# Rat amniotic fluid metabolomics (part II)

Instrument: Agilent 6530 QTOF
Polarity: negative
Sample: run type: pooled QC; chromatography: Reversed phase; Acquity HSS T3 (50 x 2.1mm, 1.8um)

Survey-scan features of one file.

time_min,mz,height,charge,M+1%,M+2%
22.34,564.331,3.9e3,-,-,-
22.34,145.925,2.9e3,-,-,-
22.34,487.340,2.6e3,-,-,-
22.34,117.929,2.6e3,-,-,-
22.34,239.202,2.6e3,-,-,-
22.34,553.406,2.4e3,-,-,-
22.34,584.356,2.4e3,-,-,-
22.34,242.943,2.3e3,-,-,-
22.34,163.897,2.0e3,-,-,-
22.34,485.338,2.0e3,-,-,-
22.34,164.926,1.7e3,-,-,-
22.34,279.164,1.5e3,-,-,-
22.35,389.269,9.1e3,-,-,-
22.35,466.361,6.5e3,-,-,-
22.35,550.354,3.3e3,-,-,-
22.35,313.271,2.8e3,1,23,-
22.35,492.372,1.8e3,-,-,-
22.35,472.909,1.7e3,-,-,-
22.35,337.241,1.6e3,-,-,-
22.35,431.310,1.5e3,-,-,-
22.36,341.269,1.1e4,1,24,-
22.36,455.369,3.7e3,1,32,-
22.36,616.361,2.4e3,-,-,-
22.36,984.686,2.3e3,1,60,-
22.36,986.703,2.2e3,-,-,-
22.36,703.324,1.6e3,-,-,-
22.36,405.281,1.4e3,-,-,-
22.36,625.309,1.4e3,-,-,-
22.37,638.277,8.1e3,-,-,-
22.37,159.946,1.8e3,-,-,-
22.37,506.330,7.3e3,-,-,-
22.37,696.304,7.2e3,1,39,12
22.37,528.309,6.3e3,-,-,-
22.37,315.197,5.8e3,1,18,-
22.37,437.326,5.2e3,1,31,-
22.37,409.297,4.5e3,1,36,-
22.37,527.391,4.1e3,-,-,-
22.37,425.326,2.3e3,-,-,-
22.37,528.388,2.0e3,-,-,-
22.37,411.309,1.9e3,-,-,-
